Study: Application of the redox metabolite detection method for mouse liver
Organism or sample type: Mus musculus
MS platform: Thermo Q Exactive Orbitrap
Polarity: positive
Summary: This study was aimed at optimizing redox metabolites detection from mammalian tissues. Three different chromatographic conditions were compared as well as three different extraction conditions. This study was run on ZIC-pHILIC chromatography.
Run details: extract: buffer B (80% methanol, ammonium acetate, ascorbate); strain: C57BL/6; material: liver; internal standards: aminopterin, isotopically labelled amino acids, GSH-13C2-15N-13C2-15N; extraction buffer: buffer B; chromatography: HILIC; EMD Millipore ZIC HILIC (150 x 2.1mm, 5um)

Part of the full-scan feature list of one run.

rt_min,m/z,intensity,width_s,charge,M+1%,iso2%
2.84,614.483,4.7e4,13,-,-,-
2.84,774.598,4.7e4,17,-,-,-
2.84,265.180,4.3e4,9,-,-,-
2.87,89.060,2.1e5,16,-,-,-
2.87,412.321,7.2e4,29,-,-,-
2.87,684.202,6.6e4,23,-,-,-
2.87,295.165,5.4e4,18,-,-,-
2.87,72.081,4.9e4,178,-,-,-
2.87,244.081,3.6e4,8,-,-,-
2.87,108.056,3.3e4,15,-,-,-
2.89,130.086,1.7e5,18,-,-,-
2.89,449.367,1.1e5,181,-,-,-
2.89,878.814,1.1e5,138,-,-,-
2.89,206.139,1.0e5,12,-,-,-
2.89,360.977,6.2e4,86,-,-,-
2.89,84.620,4.6e4,21,-,-,-
2.89,167.154,4.5e4,11,-,-,-
2.89,252.123,4.0e4,15,-,-,-
2.92,196.154,9.5e4,15,-,-,-
2.92,298.097,8.8e4,14,-,-,-
2.92,341.397,7.0e4,27,-,-,-
2.92,875.788,6.9e4,53,-,-,-
2.92,74.098,6.8e4,9,-,-,-
2.92,215.158,5.8e4,22,-,-,-
2.92,388.393,5.7e4,113,-,-,-
2.92,489.360,4.8e4,17,-,-,-
2.92,229.235,4.6e4,18,-,-,-
2.94,851.788,8.2e4,137,-,-,-
2.94,188.055,6.4e4,15,-,-,-
2.94,408.368,5.1e4,143,-,-,-
2.94,190.050,5.0e4,188,-,-,-
2.94,171.076,4.9e4,8,-,-,-
2.97,402.112,1.4e5,24,-,-,-
2.97,270.315,5.5e4,54,-,-,-
2.97,124.039,4.8e4,12,-,-,-
2.97,116.071,4.6e4,53,-,-,-
2.97,150.113,3.6e4,23,-,-,-
2.99,155.118,6.2e4,53,-,-,-
2.99,169.170,5.1e4,155,-,-,-
2.99,829.554,3.9e4,11,-,-,-
2.99,112.076,3.6e4,27,-,-,-
2.99,118.086,3.4e4,18,-,-,-
3.02,905.835,1.0e5,139,-,-,-
3.02,156.138,5.8e4,208,-,-,-
3.02,256.263,4.3e4,175,-,-,-
3.04,316.211,1.1e5,20,-,-,-
3.04,169.097,7.4e4,20,-,-,-
3.04,159.029,7.1e4,8,-,-,-
3.04,185.165,5.3e4,33,-,-,-
3.04,463.147,4.1e4,20,-,-,-
3.04,180.066,4.0e4,8,-,-,-
3.04,216.979,3.6e4,11,-,-,-
3.07,392.287,1.3e5,331,-,-,-
3.07,142.123,6.8e4,148,-,-,-
3.07,154.098,5.6e4,138,-,-,-
3.07,236.060,4.3e4,179,-,-,-
3.07,317.149,3.5e4,9,-,-,-
3.09,73.065,8.2e4,60,-,-,-
3.09,580.322,5.3e4,32,-,-,-
3.12,191.066,1.1e5,14,-,-,-
3.12,253.191,8.8e4,23,-,-,-
3.12,159.040,8.6e4,15,-,-,-
3.12,137.071,6.3e4,17,-,-,-
3.12,304.212,6.0e4,17,-,-,-
3.12,309.227,5.2e4,56,-,-,-
3.12,862.784,4.8e4,170,-,-,-
3.12,232.169,4.3e4,21,-,-,-
3.12,846.753,3.9e4,9,-,-,-
3.12,193.108,3.6e4,11,-,-,-
3.14,90.055,8.8e4,18,-,-,-
3.14,170.118,8.5e4,27,-,-,-
3.14,123.049,6.4e4,11,-,-,-
3.14,546.464,6.2e4,187,-,-,-
3.14,103.956,5.9e4,176,-,-,-
3.14,188.129,5.1e4,12,-,-,-
3.14,421.321,4.7e4,17,-,-,-
3.14,125.107,4.6e4,15,-,-,-
3.14,152.118,3.9e4,14,-,-,-
3.14,300.289,3.0e4,14,-,-,-
3.17,145.170,9.4e4,206,-,-,-
3.17,294.170,5.3e4,12,-,-,-
3.17,838.782,4.9e4,107,-,-,-
3.17,125.096,3.8e4,7,-,-,-
3.19,240.106,1.2e5,23,-,-,-
3.19,460.269,7.5e4,218,-,-,-
3.19,73.076,4.7e4,112,-,-,-
3.19,110.071,4.0e4,77,-,-,-
3.19,496.421,3.7e4,11,-,-,-
3.19,138.091,3.4e4,14,-,-,-
3.19,220.182,3.2e4,7,-,-,-
3.22,304.300,1.8e5,113,1,28,-
3.22,492.405,1.2e5,325,-,-,-
3.22,79.042,6.9e4,12,-,-,-
3.22,157.061,5.2e4,15,-,-,-
3.22,244.154,5.2e4,17,-,-,-
3.22,182.190,5.1e4,35,-,-,-
3.22,117.139,5.0e4,99,-,-,-
3.22,168.138,3.8e4,17,-,-,-
3.22,476.322,3.6e4,17,-,-,-
3.22,186.185,3.2e4,18,-,-,-
3.24,178.123,1.4e5,78,-,-,-
3.24,312.167,9.4e4,223,-,-,-
3.24,136.039,6.3e4,11,-,-,-
3.24,262.165,6.0e4,15,-,-,-
3.24,141.102,5.8e4,23,-,-,-
3.24,201.087,5.7e4,62,-,-,-
3.24,768.705,4.9e4,32,-,-,-
3.24,355.284,4.7e4,107,-,-,-
3.24,80.049,4.6e4,14,-,-,-
3.24,611.184,4.0e4,15,-,-,-
3.24,452.394,3.9e4,9,-,-,-
3.27,154.050,1.4e5,14,-,-,-
3.27,416.110,8.3e4,23,-,-,-
3.27,208.934,5.2e4,106,-,-,-
3.27,265.180,4.9e4,15,-,-,-
3.29,120.066,1.4e5,15,-,-,-
3.29,170.092,1.3e5,15,-,-,-
3.29,150.027,6.0e4,161,-,-,-
3.29,102.055,5.9e4,20,-,-,-
3.29,169.134,5.3e4,39,-,-,-
3.29,188.092,4.7e4,18,-,-,-
3.29,205.017,4.7e4,38,-,-,-
3.29,302.196,3.1e4,12,-,-,-
3.32,128.953,1.6e5,74,-,-,-
3.32,203.139,7.5e4,24,-,-,-
3.32,144.928,7.0e4,68,-,-,-
3.32,136.087,4.5e4,36,-,-,-
3.32,249.115,4.4e4,9,-,-,-
3.32,792.706,4.3e4,33,-,-,-
3.32,253.180,3.7e4,23,-,-,-
3.32,138.055,2.7e4,12,-,-,-
3.34,144.066,1.4e5,29,-,-,-
3.34,161.092,9.9e4,17,-,-,-
3.34,146.081,8.2e4,20,-,-,-
3.34,250.080,6.6e4,12,-,-,-
3.34,174.076,6.0e4,18,-,-,-
3.34,236.998,4.3e4,11,-,-,-
3.34,207.124,3.8e4,158,-,-,-
3.34,167.093,3.7e4,18,-,-,-
3.34,185.165,3.7e4,57,-,-,-
3.37,251.090,1.4e5,20,-,-,-
3.37,226.144,1.0e5,20,-,-,-
3.37,431.384,8.9e4,257,-,-,-
3.37,488.301,5.1e4,94,-,-,-
3.37,758.220,4.0e4,23,-,-,-
3.37,233.175,3.9e4,15,-,-,-
3.37,109.101,3.7e4,27,-,-,-
3.37,314.147,2.7e4,9,-,-,-
3.39,234.097,9.7e4,24,-,-,-
3.39,233.092,5.2e4,15,-,-,-
3.39,252.123,4.6e4,29,-,-,-
3.39,125.107,4.5e4,38,-,-,-
3.39,362.211,3.9e4,41,-,-,-
3.39,315.071,3.8e4,8,-,-,-
3.39,304.212,3.7e4,23,-,-,-
3.39,253.118,3.3e4,23,-,-,-
3.42,336.310,8.0e4,232,-,-,-
3.42,221.106,5.4e4,14,-,-,-
3.42,354.067,4.3e4,12,-,-,-
3.42,200.165,3.7e4,15,-,-,-
3.42,150.103,3.7e4,18,-,-,-
3.42,128.071,3.6e4,14,-,-,-
3.44,141.066,8.8e4,32,-,-,-
3.44,144.138,6.9e4,194,-,-,-
3.44,74.099,6.4e4,12,-,-,-
3.47,159.157,4.1e4,90,-,-,-
3.47,125.096,4.1e4,44,-,-,-
3.47,421.321,3.9e4,17,-,-,-
3.47,378.357,3.9e4,17,-,-,-
3.47,621.439,3.5e4,14,-,-,-
3.47,240.143,3.2e4,12,-,-,-
3.47,234.134,3.0e4,11,-,-,-
3.47,463.147,2.8e4,18,-,-,-
3.52,139.050,1.9e5,20,-,-,-
3.52,931.851,9.8e4,158,-,-,-
3.52,628.551,6.5e4,170,-,-,-
3.52,171.186,5.5e4,59,-,-,-
3.52,248.124,5.3e4,15,-,-,-
3.52,128.082,4.2e4,142,-,-,-
3.52,75.093,3.9e4,21,-,-,-
3.52,449.294,3.5e4,26,-,-,-
3.52,211.169,2.9e4,9,-,-,-
3.54,121.040,2.1e5,18,-,-,-
3.54,300.091,1.8e5,17,-,-,-
3.54,156.040,9.5e4,14,-,-,-
3.54,271.074,6.2e4,15,-,-,-
3.54,140.082,6.2e4,102,-,-,-
3.54,240.179,4.2e4,18,-,-,-
3.54,290.196,4.2e4,15,-,-,-
3.54,299.095,4.1e4,11,-,-,-
3.54,370.432,3.8e4,15,-,-,-
3.54,332.999,3.5e4,9,-,-,-
3.57,231.072,1.6e5,14,-,-,-
3.57,326.125,1.1e5,9,-,-,-
3.57,272.060,1.1e5,12,-,-,-
3.57,353.160,9.5e4,9,-,-,-
3.57,203.066,4.8e4,15,-,-,-
3.57,186.149,3.4e4,20,-,-,-
3.59,188.067,1.1e5,15,-,-,-
3.59,319.139,4.3e4,17,-,-,-
